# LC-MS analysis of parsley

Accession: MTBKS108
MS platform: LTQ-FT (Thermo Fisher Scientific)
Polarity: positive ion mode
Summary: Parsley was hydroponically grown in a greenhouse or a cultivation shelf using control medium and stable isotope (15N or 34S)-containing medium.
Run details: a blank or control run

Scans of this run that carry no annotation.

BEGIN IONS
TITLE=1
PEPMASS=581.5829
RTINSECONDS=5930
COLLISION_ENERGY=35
267.2258 8
282.2128 63
283.2037 11
293.2687 8
295.1323 5
298.0495 7
327.0439 8
335.3149 6
353.3157 7
379.4445 5
391.2703 5
393.2253 7
407.3650 10
409.4735 12
414.1405 5
423.4941 4
433.2568 5
435.3436 20
449.2552 8
451.3161 8
463.3790 7
465.0231 6
477.4708 5
479.2731 12
481.2634 10
493.3082 26
503.4557 10
505.4778 5
507.2422 8
519.6562 6
521.3337 42
523.4556 6
535.2619 13
545.6782 11
563.3656 100
564.2889 24
END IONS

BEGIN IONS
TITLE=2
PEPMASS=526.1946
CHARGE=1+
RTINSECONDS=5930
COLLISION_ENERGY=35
187.1895 6
206.9669 10
235.1220 13
294.2801 7
296.3252 7
311.1021 7
323.3391 11
325.1735 6
327.1465 14
337.2308 9
354.4231 27
375.0969 5
380.4349 5
393.1554 23
393.9904 12
395.7388 7
402.9738 7
405.3738 11
409.4135 14
410.4121 13
412.3140 6
418.8876 5
422.5167 8
437.4893 11
438.5214 12
442.9309 7
451.1094 8
466.4327 21
467.3866 11
476.8232 6
482.5436 11
490.6778 10
494.3007 6
507.3123 100
508.3635 73
509.2708 26
END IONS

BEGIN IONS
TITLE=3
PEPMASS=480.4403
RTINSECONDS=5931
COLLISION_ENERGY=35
168.0492 9
283.2160 8
287.0353 10
303.3573 8
305.0452 12
306.3322 11
307.9026 7
323.2715 11
333.2130 7
334.4062 8
338.3453 14
350.1683 12
390.1377 11
391.6927 12
392.3505 12
393.1646 29
394.2678 9
404.3633 12
405.9134 31
408.3428 7
418.4633 20
419.7436 11
420.7831 19
421.4718 22
422.4251 35
423.3242 11
429.3128 8
434.2307 22
437.2250 12
438.2393 10
443.3961 7
444.9818 17
453.2111 7
460.3083 9
462.3124 100
463.4052 55
END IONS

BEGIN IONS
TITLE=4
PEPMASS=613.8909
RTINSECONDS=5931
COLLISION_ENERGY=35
207.1707 7
227.2121 8
238.9947 8
293.1014 10
309.2332 11
317.1285 11
341.0325 8
351.2894 18
355.1833 9
367.2758 10
379.3105 12
389.1906 15
397.2255 13
407.3377 10
425.4062 9
427.1832 22
437.1321 10
441.3744 18
443.0881 11
455.2924 18
481.7187 10
483.2829 11
497.2528 8
499.4813 10
507.5600 9
525.2285 10
539.2219 11
553.2171 22
555.2242 12
555.8375 7
564.2783 10
577.3959 13
580.5517 8
595.4216 100
596.3721 57
598.3190 8
END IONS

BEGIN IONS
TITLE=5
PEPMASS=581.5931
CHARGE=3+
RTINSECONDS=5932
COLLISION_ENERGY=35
219.3415 4
253.0908 4
279.2555 5
282.3314 30
283.4485 23
291.2272 4
293.2609 5
305.3481 4
309.3052 6
349.1913 5
351.3190 4
353.0115 4
365.2787 8
371.6317 4
381.1435 8
393.2434 4
395.3654 4
409.3172 4
421.1236 4
423.1491 4
433.0972 6
435.4840 5
437.0735 4
451.3095 8
463.3301 5
479.2776 5
481.0609 6
493.0084 5
507.1895 4
519.5165 5
521.2911 39
523.3622 10
545.1829 9
545.9776 7
563.3537 100
564.5596 14
END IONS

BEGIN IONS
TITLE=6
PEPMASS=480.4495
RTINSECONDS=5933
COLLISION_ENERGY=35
237.3014 7
255.0106 6
261.0992 8
265.2269 6
281.1257 7
293.2478 14
301.0278 7
330.3754 6
333.0723 9
334.1608 9
335.3910 9
341.1601 10
348.1849 6
349.8706 8
351.3065 18
377.1442 9
379.1812 8
381.2532 9
391.2910 13
392.3172 42
393.1751 6
395.4650 7
406.4557 8
407.2773 6
409.0601 11
418.2393 17
419.3334 10
420.3314 27
421.1988 38
422.3676 27
423.3708 12
434.2322 8
438.4229 17
450.4466 12
462.3872 100
463.4088 89
END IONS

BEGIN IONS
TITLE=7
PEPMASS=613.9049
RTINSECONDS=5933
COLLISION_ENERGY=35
267.1149 12
279.2797 9
283.1562 32
294.2959 18
307.3167 48
316.3719 9
325.2657 10
341.3504 10
365.2852 15
367.2132 10
381.2729 14
383.0066 15
394.9353 18
411.4979 15
432.2905 11
433.3417 9
439.2431 10
440.4574 10
469.4476 10
481.3141 17
482.2014 9
484.3184 9
499.2136 17
501.4438 17
525.4925 16
526.3351 15
539.5794 10
553.8047 11
555.6039 11
564.7819 11
568.5323 12
578.4043 31
582.1757 13
595.4709 100
596.3134 40
597.7047 16
END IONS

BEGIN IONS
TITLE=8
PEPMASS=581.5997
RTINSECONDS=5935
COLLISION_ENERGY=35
208.9466 7
246.1071 6
321.1685 9
323.2509 8
333.3881 11
335.3140 9
337.2833 16
363.2900 8
365.1595 7
379.1919 13
381.1871 6
383.2277 8
389.4337 7
391.3590 16
397.4256 7
407.2994 13
423.3774 10
439.8541 9
449.4863 11
451.3052 9
453.3907 7
461.3992 18
469.2645 9
479.3041 10
480.2240 6
481.4419 11
493.2180 22
507.2644 18
521.4178 38
523.2849 16
527.8535 8
533.4326 7
535.4654 19
545.1426 25
563.3902 100
564.4395 41
END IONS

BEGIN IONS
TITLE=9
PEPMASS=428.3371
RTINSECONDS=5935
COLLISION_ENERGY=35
167.0315 5
179.0843 7
184.9567 6
198.1056 7
201.1404 6
206.9020 3
222.2803 3
236.0136 8
256.1114 7
268.0922 4
278.9047 4
280.0263 4
284.2221 3
296.2705 10
298.2875 3
302.3674 9
309.2574 7
326.2620 4
334.2932 3
338.4158 4
356.2350 3
364.2354 5
366.8516 13
368.3039 8
370.0281 14
380.1847 4
382.3731 13
384.4165 5
386.2029 18
386.8154 5
393.2804 10
397.3846 4
408.1278 3
410.2134 100
410.9873 23
418.9948 7
END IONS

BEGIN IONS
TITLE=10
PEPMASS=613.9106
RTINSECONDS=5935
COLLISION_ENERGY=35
237.1022 9
249.1021 9
281.2859 9
305.0645 18
307.3712 37
323.2956 30
324.0099 9
341.1314 10
350.7606 11
367.0236 9
381.3358 14
396.7621 10
409.1823 9
431.3369 11
437.0713 10
441.2509 10
455.3095 33
465.4264 9
482.9687 17
493.4038 17
522.9863 9
525.3372 13
539.2982 30
542.4717 10
551.4276 15
553.5341 63
554.4897 10
560.1223 11
567.2947 27
570.3105 11
577.3274 9
578.1873 43
582.3972 20
586.1650 9
595.2792 100
596.3559 86
END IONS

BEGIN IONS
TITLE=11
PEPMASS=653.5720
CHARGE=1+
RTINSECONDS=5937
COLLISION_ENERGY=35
187.1170 10
201.0945 15
204.8519 13
218.9296 11
233.1674 9
265.2773 8
323.2343 10
333.2748 12
351.0349 11
355.2742 32
363.3320 9
369.1418 24
373.3768 11
381.2651 8
383.3682 100
387.0439 9
389.2873 12
401.2375 31
406.8678 14
421.3497 10
439.5082 10
467.3416 11
495.2673 11
505.2784 20
507.3994 17
523.4459 16
549.3044 16
551.2668 10
579.4484 13
585.2371 8
593.5139 24
599.6642 14
607.3976 12
617.4991 18
634.9838 20
635.6298 56
END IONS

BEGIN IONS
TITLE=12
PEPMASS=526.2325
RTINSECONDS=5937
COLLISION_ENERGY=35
176.9775 7
225.1023 7
239.2242 14
241.1373 9
243.1378 9
253.2317 21
268.1592 12
296.9625 29
313.0997 9
327.3519 6
337.2461 15
347.9274 7
352.3739 10
353.2978 55
354.2928 17
362.2946 8
368.0964 9
386.0305 27
397.3345 9
399.3668 7
406.2435 10
408.3465 6
411.3792 7
418.3411 6
434.2879 16
441.0125 7
447.4261 9
452.3586 9
459.3520 24
463.2289 23
466.4277 26
472.3658 9
480.6874 9
482.3650 39
507.4640 100
509.3768 56
END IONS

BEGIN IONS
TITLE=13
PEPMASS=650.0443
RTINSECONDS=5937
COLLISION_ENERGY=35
184.0434 5
264.9849 4
349.2153 4
363.9544 5
377.2090 5
391.3026 5
403.3705 8
421.1926 5
433.3937 4
447.6507 7
449.5291 4
463.3907 5
473.7278 4
477.4679 7
479.7671 9
491.3413 5
503.3943 4
519.0571 8
537.3096 4
547.4588 9
548.4910 6
549.2861 5
561.3791 15
575.3406 17
576.3746 12
588.5311 5
589.5439 31
590.7316 6
591.4946 12
593.3563 36
594.3430 13
604.8843 5
613.6870 7
615.4371 10
631.3991 100
632.5093 66
END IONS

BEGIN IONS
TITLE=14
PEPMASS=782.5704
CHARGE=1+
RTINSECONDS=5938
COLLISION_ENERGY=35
292.9322 15
295.2103 17
329.3747 17
337.2179 19
345.8432 14
430.8737 14
459.4511 60
462.5430 16
477.1595 31
489.4815 16
492.5465 20
520.0338 87
529.1782 26
533.1365 18
545.1830 32
549.0040 23
566.5379 17
609.1736 16
623.5898 14
634.1932 47
638.3622 17
665.2454 18
671.5181 17
677.1965 22
693.1605 26
701.2740 20
716.7416 14
721.5925 18
727.6914 14
729.5129 40
736.6310 21
746.1722 19
747.1263 67
750.5103 39
764.3418 100
765.3126 58
END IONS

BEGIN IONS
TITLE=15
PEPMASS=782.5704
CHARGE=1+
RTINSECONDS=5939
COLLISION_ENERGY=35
339.1661 20
353.3675 19
363.1367 30
385.1750 31
418.9594 20
427.3486 24
467.7134 35
477.3840 31
479.1883 32
497.4326 23
503.3209 100
521.4337 29
523.3442 23
549.6447 24
558.4321 23
561.4745 33
571.4049 28
577.3891 34
586.6536 20
591.1641 26
597.1706 21
609.7205 24
611.2786 18
628.3614 29
651.4901 26
653.5126 27
681.3948 18
693.7483 22
695.6537 60
723.5020 21
725.5215 48
737.4572 27
739.3968 39
749.2308 27
750.9814 35
765.4764 58
END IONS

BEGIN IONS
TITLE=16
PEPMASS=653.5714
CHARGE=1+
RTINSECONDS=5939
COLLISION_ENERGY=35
187.0175 7
201.0885 26
204.9543 7
215.0869 9
219.0199 16
252.9304 7
265.1782 8
277.1614 7
297.3391 8
315.0717 14
324.3892 19
335.3336 7
340.9041 8
345.2429 9
351.1523 18
354.7676 7
361.3035 7
383.3119 100
384.2324 11
389.2115 32
401.2929 23
405.7228 7
406.8559 7
409.1529 7
423.2902 7
443.3451 8
479.1901 8
481.2385 7
539.3707 7
579.4987 16
581.7646 7
593.4052 21
599.4891 7
618.5134 10
634.9730 15
635.5907 90
END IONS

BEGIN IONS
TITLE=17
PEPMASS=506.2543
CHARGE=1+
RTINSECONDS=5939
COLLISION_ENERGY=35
148.1169 9
181.1486 9
194.9240 6
198.1154 4
199.0041 6
211.1085 13
252.0627 5
254.0604 16
269.7202 7
274.8768 5
276.8943 16
288.1587 4
303.1255 4
304.3733 9
314.3498 5
348.3741 6
350.1923 7
362.3592 23
372.9690 7
374.3904 6
387.4234 4
394.2568 4
414.3182 10
416.1385 15
417.3637 8
418.5131 32
444.2712 7
446.3046 32
447.5464 58
448.4047 7
460.4685 13
462.3532 7
471.2270 5
488.5296 100
489.5717 22
491.0956 7
END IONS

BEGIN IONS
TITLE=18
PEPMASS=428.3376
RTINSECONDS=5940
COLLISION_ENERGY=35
145.0950 5
150.9277 10
185.2106 6
197.1035 11
243.2399 8
246.0963 16
260.8150 7
264.2464 11
284.3008 5
290.3445 8
296.3271 24
298.1437 7
301.2111 10
302.1997 10
308.1465 5
311.2617 5
314.2775 13
316.2135 26
323.1591 5
334.2292 6
337.2124 5
341.3127 14
352.2917 12
368.0763 23
369.2490 13
370.4518 37
371.3092 13
379.2066 20
381.1819 10
382.1535 32
389.7670 15
392.2708 12
393.2549 8
397.2271 28
400.4346 16
410.2586 100
END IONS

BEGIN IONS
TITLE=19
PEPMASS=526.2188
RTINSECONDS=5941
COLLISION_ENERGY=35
249.0745 9
259.2525 9
282.0482 10
287.3081 9
293.3610 9
295.0408 9
296.1871 9
315.1218 19
331.2042 9
335.4148 9
341.3935 10
353.2523 10
373.6924 15
383.1886 20
405.4809 15
411.2219 24
417.2332 9
420.1979 11
426.3684 18
437.2358 13
438.3835 8
441.2204 27
446.4325 10
452.4859 15
465.2508 19
466.4535 27
467.4849 18
470.5751 9
476.1287 20
482.7109 10
495.2399 9
496.1771 14
507.5529 100
508.4647 71
509.3316 73
516.4603 17
END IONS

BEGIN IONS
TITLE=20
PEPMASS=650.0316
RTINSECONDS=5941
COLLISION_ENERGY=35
293.2790 5
308.0472 4
309.1234 6
337.2904 6
349.2701 7
353.2244 4
363.4288 5
368.4084 4
407.2537 4
411.6862 6
461.4311 9
473.4033 5
475.5137 6
477.3419 6
479.2820 6
491.3677 5
503.4706 6
517.3434 5
519.2090 6
531.0054 4
533.0426 4
545.5251 6
549.3282 5
575.4562 27
576.5920 9
589.4979 28
590.5824 5
591.5093 15
592.6545 6
593.4305 57
594.3769 11
605.2693 5
613.3359 7
615.4144 5
631.3902 100
632.4945 46
END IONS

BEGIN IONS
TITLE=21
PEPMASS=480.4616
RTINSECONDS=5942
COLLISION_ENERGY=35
168.8353 20
217.1601 21
253.1734 25
266.3087 12
269.1541 21
272.9204 15
292.2491 21
293.2087 17
295.3008 21
312.3448 30
320.0944 26
321.1819 12
336.2039 29
338.3575 12
344.1481 13
353.3162 18
357.3451 16
368.4567 12
375.3335 13
378.2972 22
383.9869 17
393.2706 68
419.2836 21
420.1247 29
421.2753 63
422.3109 40
423.2909 63
434.1243 14
435.1616 20
435.7662 12
437.2849 20
440.0951 10
444.4109 35
451.1927 14
462.3607 100
463.3128 92
END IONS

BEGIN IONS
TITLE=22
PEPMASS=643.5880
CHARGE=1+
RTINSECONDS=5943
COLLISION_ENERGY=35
221.1293 3
222.8448 5
297.2860 3
301.0897 4
305.1703 4
325.1852 7
329.0620 4
341.3763 7
353.3625 4
371.2727 7
372.9055 7
381.3157 4
407.4135 6
442.2889 9
445.5004 7
459.1367 7
462.6822 4
475.4246 6
479.7184 4
505.1935 3
547.4860 5
573.3793 3
581.3392 3
583.2066 11
586.5791 5
587.5222 5
588.5350 5
591.1785 4
593.4914 3
598.4898 5
606.3951 3
608.9877 14
609.6480 10
614.7337 6
626.4742 28
627.3597 100
END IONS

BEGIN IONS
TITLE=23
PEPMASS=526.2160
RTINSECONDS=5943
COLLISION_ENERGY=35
165.8285 8
180.9467 13
191.1483 8
256.7119 8
271.1747 27
279.2216 17
294.2838 9
327.7063 10
337.2455 27
351.2177 10
354.0574 7
382.4564 17
393.3121 21
412.2969 14
423.1379 8
430.3027 13
434.4645 8
437.2261 13
438.3522 14
441.4247 7
446.4531 13
451.1913 36
452.4460 15
463.4626 23
464.7988 14
465.7752 17
467.3907 32
480.0336 51
490.5510 12
491.2651 14
492.4181 7
493.3860 16
498.4210 27
507.2786 70
508.4854 100
509.3179 77
END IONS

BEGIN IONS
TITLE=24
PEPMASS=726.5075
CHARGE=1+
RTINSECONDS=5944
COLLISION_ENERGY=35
270.1491 8
297.2824 7
322.1998 8
326.1615 8
355.1761 6
358.9827 6
361.3825 10
409.0859 9
446.1085 10
463.5640 8
465.4047 13
471.6996 7
474.9657 5
482.7181 6
493.4106 7
512.2525 6
519.0334 6
550.3780 6
579.4554 14
592.3653 10
597.3862 100
621.5680 5
647.0537 5
652.3726 17
659.3996 7
665.8948 15
668.2780 9
673.5096 8
690.8969 7
694.4996 9
695.5110 10
706.7006 9
707.8047 9
708.8350 62
709.5870 31
710.7640 5
END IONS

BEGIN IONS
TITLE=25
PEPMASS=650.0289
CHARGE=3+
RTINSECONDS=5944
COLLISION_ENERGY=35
349.3078 6
365.4579 7
377.1544 7
417.4843 4
435.4736 4
461.2552 8
465.5203 4
475.3462 4
505.3649 7
519.1453 9
533.5526 5
535.3935 9
537.2425 8
547.5272 5
559.6938 4
561.5010 8
562.4290 6
573.2169 8
575.3642 12
576.4752 7
587.3901 7
588.4492 10
589.4644 36
590.4003 11
591.3210 12
592.6122 12
593.4496 52
594.4905 9
602.8834 6
603.8895 7
604.9117 8
613.4738 14
614.2249 7
615.3691 6
631.3885 100
632.6334 52
END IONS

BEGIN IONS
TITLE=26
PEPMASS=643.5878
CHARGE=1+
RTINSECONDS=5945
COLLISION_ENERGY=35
189.2282 6
259.1156 8
301.1361 6
321.8946 5
323.2086 4
366.9673 4
371.1674 5
380.4232 7
385.2849 4
386.9312 8
399.2012 7
415.2999 9
435.4595 4
441.3107 7
456.3050 6
459.3404 13
468.3220 5
475.3085 5
477.1534 4
513.2261 5
520.6932 4
523.3278 5
539.0715 6
557.2778 5
559.2110 5
581.4460 5
582.4302 4
583.3258 18
586.5359 12
591.4442 4
593.5580 5
598.4407 10
608.5997 13
609.2265 10
626.7365 47
627.4571 100
END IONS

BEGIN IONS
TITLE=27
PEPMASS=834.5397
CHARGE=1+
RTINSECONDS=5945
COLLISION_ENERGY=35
261.1436 5
313.3445 58
317.1644 6
331.0225 3
335.3295 32
357.3263 3
387.7293 3
433.4007 3
465.4155 7
487.3632 4
504.4786 5
521.2880 4
528.5039 3
539.3226 22
560.4971 4
561.2975 26
573.5875 74
590.7477 16
591.3483 81
596.3074 5
615.6966 8
618.7018 3
659.1329 3
674.3251 4
681.5164 6
719.5115 3
727.6122 4
745.4825 4
763.6340 5
773.9069 5
780.7346 8
781.6966 4
799.2784 32
799.8815 3
816.6826 13
817.3240 100
END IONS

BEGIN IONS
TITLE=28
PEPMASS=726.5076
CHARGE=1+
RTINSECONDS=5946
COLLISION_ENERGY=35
239.0117 10
285.2441 8
305.0837 8
325.0270 21
329.3554 8
335.3951 13
367.3669 11
409.3193 8
424.3759 8
449.2336 10
462.5168 11
494.5475 7
511.4794 7
515.4761 7
520.6305 7
533.7240 7
548.8545 10
566.3877 12
590.6229 15
596.8983 51
597.5673 91
605.3168 10
612.3384 10
622.4080 10
623.4002 15
631.2114 7
638.2713 15
648.8981 8
663.7652 7
665.0880 8
666.5292 22
690.4423 10
695.5353 31
699.0698 24
708.3483 62
709.1623 100
END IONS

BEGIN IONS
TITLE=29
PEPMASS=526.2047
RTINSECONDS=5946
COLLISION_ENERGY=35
265.2831 12
269.2123 8
277.1349 14
279.1296 9
293.8870 9
295.2050 16
309.3762 35
310.2809 18
315.1737 7
321.2897 7
338.1750 11
350.4093 11
353.3521 18
367.0293 13
372.3248 8
379.2820 16
394.0190 9
410.7408 17
421.7812 8
423.2293 10
438.4659 19
450.4188 7
464.3700 12
465.3909 14
468.6802 8
471.7039 8
479.4267 18
480.3091 39
482.1216 14
492.7836 7
507.2564 83
508.2928 100
509.3222 56
509.9367 6
517.5220 24
523.0593 10
END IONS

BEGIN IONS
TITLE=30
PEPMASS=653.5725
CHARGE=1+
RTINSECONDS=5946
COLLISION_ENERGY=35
191.2080 14
201.2158 13
213.0166 7
215.2154 13
257.1711 7
324.3694 12
327.2398 8
333.2227 11
355.2945 12
356.2229 8
373.1323 10
383.3052 78
384.4655 19
389.4058 10
390.4342 10
401.3665 10
402.2773 11
406.6749 18
426.4574 9
445.3203 7
462.8025 7
466.4332 16
467.4071 12
478.2043 10
485.2292 9
508.3660 7
520.3422 13
533.6440 8
534.2535 7
591.6841 7
594.7109 8
610.5131 12
618.1660 11
619.2635 20
636.3536 100
637.2028 28
END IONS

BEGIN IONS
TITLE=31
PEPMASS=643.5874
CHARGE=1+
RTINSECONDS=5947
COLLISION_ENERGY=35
257.2301 6
325.1970 6
353.3301 8
370.3570 5
371.3621 4
383.4040 3
407.2305 4
422.4387 4
433.9833 9
457.6511 4
458.4102 4
459.1081 11
460.3992 3
509.4955 4
512.3593 4
514.4688 6
522.9713 7
524.3438 4
528.3573 5
533.3682 4
539.2892 10
545.1764 4
552.4993 4
559.2729 4
561.4217 4
583.7273 10
584.5894 8
586.3279 5
587.4025 12
591.2183 6
601.0081 4
601.7302 5
609.0803 10
613.3281 4
626.5268 52
627.2368 100
END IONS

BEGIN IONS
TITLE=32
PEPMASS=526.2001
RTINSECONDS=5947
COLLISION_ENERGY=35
243.0561 7
251.2200 12
254.9204 15
283.2675 7
287.7563 15
336.2922 9
337.3793 9
347.2541 9
351.3895 9
355.1039 8
360.3455 7
361.1776 16
365.2725 7
366.2665 8
367.4129 7
379.3850 7
392.9104 10
395.4193 8
396.2277 17
409.3124 10
414.4905 8
437.1927 12
438.0793 19
452.4431 10
463.4356 10
465.3609 26
466.1816 19
468.4294 8
478.0572 12
479.5387 15
481.4860 9
490.1230 34
495.1343 16
507.4426 100
508.7923 54
509.5944 26
END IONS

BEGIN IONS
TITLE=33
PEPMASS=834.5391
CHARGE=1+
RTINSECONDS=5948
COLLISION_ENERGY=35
261.2830 11
313.3562 65
317.3227 4
335.3822 48
351.2563 6
355.2996 11
371.1296 6
433.1831 3
455.4384 7
465.4009 7
469.5334 9
478.3196 3
485.0041 5
487.2304 7
516.1971 4
517.2388 8
539.3123 39
548.2460 3
555.7714 4
561.3013 37
573.3990 100
590.9057 42
591.5661 41
615.5417 5
641.9486 5
665.2641 5
763.4348 6
774.7402 8
776.4220 8
781.5287 10
788.3049 3
790.3898 7
799.0825 58
799.8131 7
816.5388 27
817.4206 82
END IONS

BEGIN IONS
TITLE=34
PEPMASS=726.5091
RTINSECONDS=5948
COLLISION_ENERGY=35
353.2316 7
405.3798 6
421.1231 5
429.0447 12
452.4447 11
457.9506 8
463.4217 12
467.3897 5
469.3091 12
473.4827 7
477.2961 6
494.6934 5
498.4101 7
499.4428 9
527.5060 5
533.3202 6
545.3971 7
548.9042 6
552.9255 7
568.6320 11
577.5013 6
585.5833 8
596.6094 18
597.5818 100
599.4851 8
652.4008 5
658.9954 6
663.5037 10
666.5037 11
677.4699 12
680.4263 9
691.3631 32
695.2896 29
707.3762 6
708.6274 50
709.3755 46
END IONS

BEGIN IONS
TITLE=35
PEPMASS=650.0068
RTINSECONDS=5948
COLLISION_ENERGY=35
319.2783 5
330.0305 5
353.4116 5
391.2633 4
403.3299 6
433.3588 5
445.4327 5
461.1823 6
473.2018 5
491.5648 5
501.3552 5
517.3846 8
519.4270 5
529.5865 8
531.7439 6
535.3366 7
537.5751 4
538.5362 5
544.0588 4
547.4969 4
549.3719 5
551.0958 4
561.5616 17
575.3423 18
587.6458 11
589.5175 23
590.4352 5
591.4255 14
593.1568 46
593.8995 6
594.5720 13
596.3967 4
613.4939 14
622.0562 5
631.4743 100
632.4819 37
END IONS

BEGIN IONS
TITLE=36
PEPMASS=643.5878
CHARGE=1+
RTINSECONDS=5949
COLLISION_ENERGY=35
238.9518 12
265.1423 12
311.0853 10
323.3218 52
325.2649 39
326.8504 24
341.1962 9
371.7643 12
399.3661 14
413.4559 10
415.2599 9
421.4478 11
425.1682 25
432.2672 12
435.3697 16
443.1634 24
453.4818 14
454.3523 12
469.5173 12
471.1807 14
476.9838 18
483.3591 26
493.4088 10
513.2542 21
553.3857 18
555.5833 12
569.8689 12
581.6209 36
582.7803 29
583.5119 23
586.5347 36
607.6361 26
608.2687 14
611.5898 24
625.3506 100
626.3922 31
END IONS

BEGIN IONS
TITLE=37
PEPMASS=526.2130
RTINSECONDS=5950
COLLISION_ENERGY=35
197.0972 15
202.0773 9
206.9973 12
210.9794 14
241.2555 10
250.2972 11
271.1318 19
281.0253 13
319.3447 19
325.1635 29
331.1429 16
337.7394 18
349.0425 9
352.4351 23
355.2485 13
366.3531 13
393.2494 42
425.8083 13
438.1160 12
451.1403 15
459.4740 13
465.3853 17
466.5341 12
467.2953 19
469.0934 9
477.4964 15
478.5599 11
484.4943 16
489.3790 22
491.7886 10
498.4985 33
499.2963 10
507.4576 55
508.2623 76
509.3365 100
517.0544 16
END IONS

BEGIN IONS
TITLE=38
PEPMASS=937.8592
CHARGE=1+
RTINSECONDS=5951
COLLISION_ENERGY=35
310.7661 8
417.0864 100
430.9011 27
508.3575 8
543.6309 9
555.7125 7
561.4316 14
575.5148 11
577.3739 9
583.5740 8
599.4616 13
621.3486 27
627.3056 7
634.6385 7
643.4720 10
645.4050 13
650.2662 11
663.3807 12
673.4012 10
685.4607 23
702.8342 9
705.3297 19
707.6652 17
718.4536 18
723.4817 12
735.5189 13
757.3705 22
763.3282 8
779.8083 15
792.0058 13
807.2485 9
831.7163 18
879.5777 18
890.4588 8
903.5490 12
919.6404 59
END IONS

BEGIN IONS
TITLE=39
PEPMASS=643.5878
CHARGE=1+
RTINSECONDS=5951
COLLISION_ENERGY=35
211.0828 12
237.1188 12
282.1960 8
295.2139 9
309.0016 10
341.1384 15
355.1665 15
365.6733 8
392.4745 9
397.3413 12
399.1741 7
417.2635 9
441.3133 11
452.4477 9
457.3492 10
469.5283 7
471.1805 8
479.4446 11
483.4565 9
485.4263 11
497.3015 22
513.3128 22
525.7637 8
545.4069 7
555.4521 23
569.5046 16
579.5256 8
582.6362 11
583.5472 50
585.5181 29
599.5828 31
601.3163 8
607.5143 18
608.3770 9
625.5070 100
626.4517 13
END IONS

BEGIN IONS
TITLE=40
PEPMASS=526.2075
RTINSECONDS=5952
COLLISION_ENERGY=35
165.1065 5
166.8763 11
231.9443 8
237.1347 8
257.1392 6
309.2844 15
327.3012 11
328.3197 11
335.2810 12
338.8073 14
351.3506 7
365.1026 5
377.3252 5
385.9324 10
394.3063 10
397.2563 9
398.2340 5
407.0499 16
421.3342 5
426.0659 7
427.0510 14
435.4315 21
437.4518 10
459.3878 5
461.4020 7
463.1631 6
466.4451 11
468.3337 19
477.1797 10
490.2419 24
490.8908 6
495.2554 11
498.5455 5
507.4811 46
508.3474 90
509.3216 100
END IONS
